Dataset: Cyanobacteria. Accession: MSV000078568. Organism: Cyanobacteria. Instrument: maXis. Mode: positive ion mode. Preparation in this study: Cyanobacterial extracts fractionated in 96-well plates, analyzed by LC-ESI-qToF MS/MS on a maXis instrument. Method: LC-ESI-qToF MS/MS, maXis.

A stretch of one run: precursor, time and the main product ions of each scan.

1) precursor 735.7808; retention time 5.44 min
357.239  100
358.244  27
401.228  20
359.216  14
341.206  13
285.222  6
315.857  6
413.273  6
400.254  6
431.999  5
359.293  5
359.153  5
658.359  5
347.215  5

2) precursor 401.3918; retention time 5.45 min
339.190  100
342.213  91
341.206  60
358.245  48
399.313  42
323.223  36
205.081  32
357.235  31
355.162  29
363.244  25
369.163  25
157.116  25
240.150  25
291.135  25

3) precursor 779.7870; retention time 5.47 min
401.228  100
341.205  24
402.232  20
342.212  11
403.224  9
645.936  8
309.912  8
459.134  7
400.223  7
298.020  7
95.871  7
238.156  7
419.238  7
217.154  6

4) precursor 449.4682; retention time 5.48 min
365.151  100
373.161  96
198.897  75
217.084  75
135.143  72
149.961  67
172.066  64
337.159  62
369.120  62
389.676  62
132.982  61
323.116  61
375.081  61
422.195  61

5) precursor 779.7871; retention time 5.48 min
401.229  100
402.233  35
341.208  24
185.964  7
399.214  7
170.941  6
312.833  6
107.087  6
342.226  6
606.150  6
166.082  6
407.167  6
718.730  6
321.216  6

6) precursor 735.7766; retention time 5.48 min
357.238  100
358.243  45
401.227  19
341.207  17
357.204  14
360.217  13
359.221  10
237.971  9
191.059  9
226.957  8
558.817  8
403.221  8
357.293  8
304.096  7

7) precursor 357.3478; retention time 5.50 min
191.066  100
232.107  44
355.226  39
271.133  35
288.917  29
297.179  27
325.205  26
219.138  26
231.096  25
246.013  24
355.133  23
156.122  23
293.175  22
303.122  22

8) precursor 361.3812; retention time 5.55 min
359.218  100
283.201  11
226.955  6
275.168  5
216.073  5
301.216  5
195.966  5
158.959  5
361.377  5
317.201  5
306.230  4
178.826  4
285.180  4
271.205  4

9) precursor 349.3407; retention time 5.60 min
347.218  100
246.928  50
279.036  46
249.150  44
273.145  44
173.130  43
325.167  43
347.331  42
153.081  41
154.982  41
213.094  41
135.954  41
132.993  38
249.917  38

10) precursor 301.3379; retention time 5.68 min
283.202  100
197.130  64
175.144  61
299.199  56
284.207  52
123.112  50
285.219  50
267.207  49
258.283  47
273.186  46
241.153  43
159.084  40
71.958  39
283.293  38

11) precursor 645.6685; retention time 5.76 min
335.218  100
207.097  32
336.222  23
247.129  22
317.208  18
369.190  9
195.097  8
219.136  7
248.132  6
334.173  6
206.126  6
505.282  6
318.212  6
337.220  5

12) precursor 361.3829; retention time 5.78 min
359.217  100
250.149  17
190.088  16
273.146  16
213.817  16
186.077  14
301.214  14
173.098  13
263.157  12
161.836  12
275.784  12
327.184  12
359.075  12
279.255  12

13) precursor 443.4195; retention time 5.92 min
383.218  100
441.260  66
384.217  48
401.228  44
361.231  35
381.208  25
324.246  21
383.156  19
402.221  19
176.122  19
441.215  18
345.219  17
399.189  17
359.229  16

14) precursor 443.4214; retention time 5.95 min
383.217  100
441.260  44
384.219  30
441.766  27
441.215  24
339.187  18
357.208  18
323.194  16
347.720  16
139.111  16
367.145  16
257.063  15
401.230  14
197.084  14

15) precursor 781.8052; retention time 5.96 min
361.232  100
383.216  29
362.239  28
363.244  15
152.881  9
443.237  9
288.927  8
421.203  7
664.061  6
604.213  6
339.198  6
400.312  6
444.241  6
525.145  6

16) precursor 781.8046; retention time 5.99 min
361.232  100
443.244  17
362.231  14
138.066  13
716.015  12
700.072  11
730.571  11
567.957  11
226.950  11
408.053  11
306.899  10
371.198  10
355.155  10
703.399  9

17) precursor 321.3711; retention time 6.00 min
207.096  100
275.200  100
276.200  85
319.222  85
147.117  70
301.216  64
303.226  63
240.180  55
163.108  53
133.104  42
191.140  41
247.213  41
282.237  40
260.197  38

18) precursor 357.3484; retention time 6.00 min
275.202  100
225.110  56
171.156  54
247.206  52
318.208  50
355.272  50
191.174  49
321.244  49
323.741  48
326.051  48
247.131  47
280.925  47
145.101  46
273.099  46

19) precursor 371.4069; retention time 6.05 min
326.051  100
131.082  50
335.054  50
347.204  46
177.121  43
273.185  42
99.045  36
179.041  34
215.134  34
319.231  34
315.088  34
254.127  32
158.923  31
333.178  30

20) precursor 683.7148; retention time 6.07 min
361.233  100
226.949  71
342.147  71
349.204  69
214.942  67
362.250  60
215.082  51
307.222  50
524.881  48
204.076  46
289.103  46
530.925  46
295.229  45
305.078  45

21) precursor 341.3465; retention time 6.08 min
275.198  100
303.228  70
260.064  64
119.089  63
263.199  63
193.132  62
133.101  60
146.959  60
162.970  57
264.085  56
194.934  55
187.107  54
191.106  53
309.242  53

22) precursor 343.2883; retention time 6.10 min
341.204  100
261.034  92
156.146  85
157.082  85
155.105  83
225.148  83
304.025  82
187.982  80
240.189  78
268.928  78
100.079  77
237.075  77
277.220  77
285.152  77

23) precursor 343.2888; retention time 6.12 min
341.203  100
301.138  51
156.138  36
341.162  33
243.063  32
245.079  29
149.096  29
287.107  27
133.101  25
172.120  25
95.029  25
211.099  25
235.900  25
300.083  25

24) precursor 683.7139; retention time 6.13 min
343.147  100
344.150  17
345.144  16
361.235  14
362.236  6
546.790  3
347.182  3
99.078  3
235.142  3
293.014  3
371.161  3
157.137  3
353.135  3
413.088  3

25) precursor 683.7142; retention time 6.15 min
343.146  100
361.234  17
344.147  13
345.143  8
362.234  3
226.949  3
156.133  3
360.226  3
483.217  2

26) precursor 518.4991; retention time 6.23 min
486.261  100
487.266  64
426.237  50
427.244  31
343.194  16
440.252  15
488.259  14
384.227  14
260.105  13
320.214  13
372.310  12
503.231  11
291.204  11
277.111  11

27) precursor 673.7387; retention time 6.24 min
359.216  100
360.219  28
361.233  28
191.065  24
341.206  14
359.253  12
337.234  12
342.208  11
235.129  11
245.109  9
379.753  9
194.781  9
273.174  9
256.199  9

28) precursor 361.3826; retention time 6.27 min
257.112  100
359.217  69
341.204  52
315.194  41
245.112  37
191.066  29
258.114  26
274.190  23
233.149  21
246.116  18
301.229  18
234.160  16
263.124  15
192.071  15

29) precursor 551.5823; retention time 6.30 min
276.145  100
199.089  95
211.146  92
291.021  88
336.185  88
354.225  83
111.041  78
403.044  75
284.175  74
156.069  72
488.991  72
257.106  71
112.023  68
533.128  68

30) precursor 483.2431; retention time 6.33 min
447.068  100
448.068  49
449.064  46
425.232  23
188.053  21
450.062  20
143.020  19
134.094  16
427.242  15
426.230  14
231.105  13
365.208  12
449.128  11
200.152  11

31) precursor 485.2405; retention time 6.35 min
447.065  100
449.064  87
483.041  56
448.069  38
450.063  36
451.065  21
188.052  19
179.001  16
181.002  11
425.223  10
485.247  9
389.118  8
365.208  8
195.078  7

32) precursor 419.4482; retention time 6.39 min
337.230  100
397.216  85
343.146  78
229.065  55
339.244  49
188.088  48
361.179  47
366.188  45
201.079  43
259.122  43
52.947  42
251.069  42
109.063  41
149.130  40

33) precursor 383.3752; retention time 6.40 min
323.195  100
324.199  26
173.019  13
187.148  8
267.156  8
181.081  7
211.100  7
227.801  7
211.065  7
325.211  7
229.069  7
227.174  7
342.210  7
163.028  7

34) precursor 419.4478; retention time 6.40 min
381.232  100
344.156  95
387.243  88
246.118  86
321.239  85
302.266  83
99.037  80
287.165  80
357.201  75
146.988  73
181.048  73
236.132  73
237.029  73
417.253  73

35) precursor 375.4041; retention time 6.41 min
373.293  100
343.145  40
180.228  37
203.139  36
320.177  36
150.021  36
153.088  36
338.260  36
333.178  35
320.255  34
243.102  34
191.149  33
190.132  32
273.098  32

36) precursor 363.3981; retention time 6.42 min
361.233  100
359.218  14
233.110  11
300.925  8
288.137  8
218.090  8
88.032  7
229.082  7
343.218  7
175.104  7
331.175  7
271.152  7
109.069  7
107.129  6

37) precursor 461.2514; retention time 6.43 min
219.094  100
242.973  47
134.094  26
244.970  17
220.096  15
206.996  14
179.000  12
188.052  9
180.996  8
246.965  8
243.977  7
208.992  7
143.025  6
221.091  5

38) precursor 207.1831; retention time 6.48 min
186.107  100
195.112  63
177.101  60
199.064  35
168.095  27
173.118  23
201.073  20
167.036  19
186.044  19
151.007  18
181.055  17
169.051  16
125.982  15
177.082  14

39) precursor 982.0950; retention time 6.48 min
353.196  100
667.445  79
211.061  76
229.075  53
335.189  51
359.219  36
371.209  36
668.449  33
507.296  28
383.178  27
336.194  21
508.307  21
247.083  20
230.074  20

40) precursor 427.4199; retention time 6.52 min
367.224  100
368.227  17
369.229  4
359.219  4
381.198  3
267.212  3
285.217  3

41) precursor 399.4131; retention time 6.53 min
319.219  100
397.212  72
339.223  70
296.990  59
135.039  56
375.158  55
283.207  54
155.978  53
302.149  53
316.252  51
121.098  50
211.060  50
188.138  49
176.992  48

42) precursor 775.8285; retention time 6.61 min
399.250  100
400.251  32
339.229  12
401.250  8
340.235  5
341.206  3
363.255  2
396.257  2

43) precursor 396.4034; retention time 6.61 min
339.227  100
285.220  27
380.229  12
340.234  11
211.146  10
169.103  9
369.237  8
212.151  7
307.204  7
159.118  7
243.209  6
211.066  6
267.209  6
383.189  6

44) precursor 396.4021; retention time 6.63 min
339.228  100
285.224  13
244.215  12
267.207  12
367.217  11
198.145  11
320.205  10
286.224  9
344.223  9
263.126  9
385.196  9
340.234  8
380.227  8
225.164  8

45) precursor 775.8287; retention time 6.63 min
399.249  100
400.252  33
339.229  12
401.256  8
485.025  6
363.246  5
340.232  5
449.066  3
509.618  3
82.909  3
397.238  3
375.173  3
342.243  3
591.333  3

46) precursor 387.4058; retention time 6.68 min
385.237  100
117.067  83
287.318  82
211.199  80
330.143  78
159.203  75
304.264  72
383.083  72
239.026  71
385.285  68
271.314  66
267.210  60
285.167  58
133.081  57

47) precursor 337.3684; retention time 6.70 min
207.098  100
235.125  16
177.124  16
208.102  15
272.158  14
320.222  10
193.080  10
206.084  9
137.057  8
176.113  8
234.124  8
253.210  7
281.137  7
335.181  7

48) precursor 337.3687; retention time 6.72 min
207.098  100
305.244  16
319.223  15
177.123  14
208.099  13
258.270  13
178.128  11
230.122  11
335.157  11
133.944  10
319.276  10
301.216  10
279.058  10
275.183  9

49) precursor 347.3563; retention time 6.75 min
260.173  100
285.220  28
267.211  15
270.313  14
173.087  12
221.112  10
222.113  10
345.196  10
241.198  10
137.050  9
329.214  9
345.239  8
261.174  8
275.163  8

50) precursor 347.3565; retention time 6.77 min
260.174  100
221.113  70
261.176  21
219.135  17
285.224  16
292.162  14
345.240  12
277.178  12
209.113  11
261.143  8
151.073  8
180.109  6
179.101  6
331.183  6

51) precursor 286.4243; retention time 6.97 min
284.329  100
220.934  41
284.294  34
236.052  22
238.046  22
121.099  22
232.856  20
163.149  20
219.929  18
187.087  18
241.142  18
190.966  17
113.130  17
199.181  17

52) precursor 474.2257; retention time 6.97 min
436.059  100
438.058  87
439.055  39
440.051  39
472.040  35
437.065  26
441.059  10
168.104  8
436.961  8
369.198  7
177.998  7
140.067  7
409.271  7
305.978  7

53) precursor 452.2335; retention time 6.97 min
414.079  100
416.077  87
450.056  62
418.071  45
417.073  38
248.046  31
415.074  30
262.064  29
259.079  17
107.084  16
179.014  16
345.171  16
349.231  16
132.958  15

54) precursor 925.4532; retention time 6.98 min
438.054  100
474.034  79
436.061  67
472.035  56
476.030  47
475.039  36
440.056  32
437.063  26
473.032  21
922.010  19
439.064  14
478.029  13
477.021  11
923.020  11

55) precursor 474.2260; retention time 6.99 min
438.056  100
436.060  72
437.064  28
439.057  25
440.056  23
472.036  18
441.058  7
363.250  4
302.147  3
56.956  3
303.338  3
379.187  3
416.104  3
365.100  3

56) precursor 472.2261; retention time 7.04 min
436.057  100
438.054  95
437.064  30
439.061  18
440.052  17
347.212  13
385.185  13
469.257  13
393.232  12
197.097  12
232.931  10
265.216  10
246.123  10
301.214  10

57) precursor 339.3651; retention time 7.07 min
196.114  100
337.213  65
337.097  51
253.146  41
309.135  41
126.994  40
264.976  39
134.996  38
139.130  37
197.116  37
207.173  37
167.066  35
204.959  35
301.137  34

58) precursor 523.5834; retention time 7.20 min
273.178  100
274.181  11
425.212  11
197.132  4
273.134  4
125.170  4
268.165  3
373.663  3
424.470  3
379.098  3
518.451  3
184.985  3
341.213  3
275.200  3

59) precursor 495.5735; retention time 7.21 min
371.299  100
267.162  94
285.172  76
380.302  70
303.182  65
371.796  46
380.805  44
372.301  33
425.213  31
495.573  29
362.293  28
362.926  27
275.206  25
229.216  22

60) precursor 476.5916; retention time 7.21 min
251.195  100
273.177  42
409.152  29
285.173  26
371.800  26
267.160  23
341.170  21
371.295  20
303.189  20
380.805  18
362.293  18
474.018  17
438.057  16
266.201  15

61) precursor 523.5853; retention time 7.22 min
273.179  100
274.181  29
517.394  4
275.182  3
457.896  3
450.183  3
194.206  2
499.400  2
255.125  2
257.079  2
78.955  2
211.208  2
250.955  2
314.206  2

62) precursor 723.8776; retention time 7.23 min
267.162  100
285.170  100
495.371  75
303.184  58
513.382  39
514.383  29
496.370  25
273.176  24
286.175  19
653.328  16
591.357  16
531.395  13
304.181  11
409.144  9

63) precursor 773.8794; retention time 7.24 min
273.179  100
523.370  24
274.182  19
756.564  7
409.208  5
689.267  4
409.153  4
193.199  4
483.901  4
525.388  4
410.158  3
500.367  3
477.143  3
585.303  3

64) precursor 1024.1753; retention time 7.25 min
273.178  100
523.370  55
773.560  39
274.182  22
774.562  21
524.373  14
775.578  6
761.532  5
226.937  5
525.375  5
131.132  5
296.126  5
641.364  5
278.099  4

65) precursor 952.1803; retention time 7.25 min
495.369  100
285.172  98
267.161  76
723.578  73
513.381  71
303.182  66
724.585  55
496.371  36
268.164  34
741.582  26
531.385  20
286.174  20
742.582  17
321.186  14

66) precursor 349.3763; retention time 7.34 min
220.141  100
273.180  25
221.142  21
303.183  21
261.145  19
135.077  9
233.146  9
221.117  8
274.185  8
304.184  7
222.146  7
332.229  7
237.143  6
331.219  6

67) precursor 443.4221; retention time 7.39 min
323.196  100
383.219  89
384.221  26
355.223  22
324.199  19
385.226  14
301.211  8
341.209  7
338.208  6
342.210  6
384.268  5
135.048  5
390.712  4
288.802  4

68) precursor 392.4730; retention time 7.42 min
285.171  100
221.174  94
267.161  64
303.183  63
250.172  39
331.180  39
220.164  34
277.223  32
236.164  31
326.198  27
350.265  25
375.302  25
374.300  23
304.189  22

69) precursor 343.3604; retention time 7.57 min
273.181  100
196.112  58
263.127  42
341.243  33
260.074  31
180.096  26
298.086  26
272.338  25
206.101  23
274.180  22
199.121  21
155.981  20
318.182  20
322.906  20

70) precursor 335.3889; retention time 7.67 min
333.202  100
252.185  62
281.129  61
221.117  54
223.163  53
290.210  53
203.152  46
227.137  45
149.127  44
157.094  44
164.078  44
207.102  44
301.217  44
305.185  44

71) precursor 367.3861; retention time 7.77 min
325.209  100
365.139  95
235.132  92
327.227  67
344.261  66
140.915  64
217.941  62
315.214  62
335.221  60
347.180  60
305.139  59
131.988  57
141.959  57
232.937  57

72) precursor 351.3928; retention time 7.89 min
249.145  100
149.091  33
208.141  28
250.146  20
333.236  15
179.102  12
248.142  8
334.244  8
291.195  7
308.143  7
327.157  7
167.100  7
349.186  7
209.143  7

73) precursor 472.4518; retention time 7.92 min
436.283  100
465.966  71
219.140  69
132.984  66
451.205  65
204.053  64
324.220  64
330.090  64
383.925  62
397.760  61
270.988  60
394.129  56
427.241  56
441.194  56

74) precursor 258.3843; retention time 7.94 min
238.222  100
224.161  74
96.914  69
164.151  68
220.216  68
166.158  63
217.138  63
171.135  61
189.160  61
209.075  61
150.133  59
210.080  59
201.099  58
124.019  56

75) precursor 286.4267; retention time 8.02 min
243.227  100
268.297  50
244.238  45
284.300  40
222.268  35
124.117  32
225.226  30
267.166  30
187.086  29
242.185  29
278.910  29
64.017  28
133.099  28
229.068  28

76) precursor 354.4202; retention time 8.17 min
220.932  100
351.251  88
226.947  65
221.111  61
287.200  52
335.744  45
212.049  44
217.042  41
291.226  40
308.134  40
338.332  40
153.101  39
321.200  39
351.195  39

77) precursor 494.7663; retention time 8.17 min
459.307  100
158.961  85
220.938  80
242.278  74
295.120  74
225.065  72
327.220  72
411.130  72
491.477  72
191.108  67
270.311  67
362.929  67
288.925  65
226.949  63

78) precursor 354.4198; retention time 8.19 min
287.197  100
220.932  57
288.920  54
352.255  41
283.153  40
242.167  39
283.103  38
268.912  36
250.140  36
290.164  36
113.083  35
221.108  34
285.112  33
333.327  33

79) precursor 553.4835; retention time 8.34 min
226.953  100
220.931  72
216.924  71
249.859  71
403.187  71
410.193  68
489.889  68
508.790  68
551.486  68
154.049  64
547.544  63
490.788  61
175.133  58
260.870  58

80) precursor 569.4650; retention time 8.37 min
226.949  100
539.113  23
520.364  22
350.907  21
492.725  21
158.969  19
123.081  19
353.192  19
131.084  18
378.037  18
430.915  18
243.189  17
389.262  17
282.313  16

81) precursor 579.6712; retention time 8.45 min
301.208  100
302.212  44
281.230  8
299.301  7
211.235  6
325.745  6
317.115  6
379.206  6
269.137  6
303.219  6
422.856  6
455.319  6
221.227  6
577.349  5

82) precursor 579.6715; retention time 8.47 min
301.210  100
302.210  21
325.204  8
397.232  6
322.021  6
232.013  6
129.064  5
566.731  5
577.262  5
317.300  5
515.292  5
301.125  5
354.154  5
255.121  5

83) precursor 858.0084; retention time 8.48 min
301.209  100
302.212  31
319.224  9
263.154  7
617.432  6
395.260  6
301.277  6
226.948  6
172.118  5
413.157  5
725.105  5
855.627  5
856.505  5
312.184  5

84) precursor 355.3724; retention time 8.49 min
313.203  100
295.197  96
335.287  94
296.198  82
331.167  76
323.210  75
341.752  74
313.757  70
213.139  67
314.724  66
243.294  64
288.920  64
323.239  64
204.134  63

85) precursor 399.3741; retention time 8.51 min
301.208  100
302.215  24
333.191  16
144.981  16
394.410  15
204.904  15
243.065  14
64.902  14
179.132  14
160.016  13
342.165  13
317.087  13
337.174  13
347.130  13

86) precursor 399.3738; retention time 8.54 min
301.210  100
315.163  76
141.962  63
354.232  53
357.163  49
295.188  44
333.176  43
122.053  43
144.980  37
255.207  36
189.034  35
211.120  34
205.019  32
317.174  32

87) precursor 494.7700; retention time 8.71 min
226.951  100
288.923  54
362.930  39
354.159  35
242.283  34
270.317  34
431.126  33
471.153  29
207.062  29
220.939  29
313.217  28
356.909  27
158.970  27
251.124  27

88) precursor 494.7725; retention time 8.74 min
226.947  100
288.920  72
491.328  69
371.176  66
492.297  54
133.103  52
288.807  50
289.932  50
412.270  47
356.932  46
476.850  45
315.185  44
357.899  43
331.222  42

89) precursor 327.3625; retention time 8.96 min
284.299  100
286.309  89
166.915  52
325.261  52
266.253  47
305.901  47
269.162  46
210.192  41
129.084  39
294.814  39
125.100  38
153.129  38
295.195  37
139.996  36

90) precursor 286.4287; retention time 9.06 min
284.290  100
156.142  26
113.133  25
220.931  21
107.084  20
238.908  20
279.875  18
162.048  18
185.105  18
195.788  17
269.298  17
161.092  16
252.721  16
75.958  16

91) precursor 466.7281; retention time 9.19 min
221.120  100
171.142  87
242.285  79
442.183  79
434.953  78
240.265  73
214.253  70
207.093  67
278.101  64
463.193  64
398.294  61
465.161  60
259.829  57
202.115  54
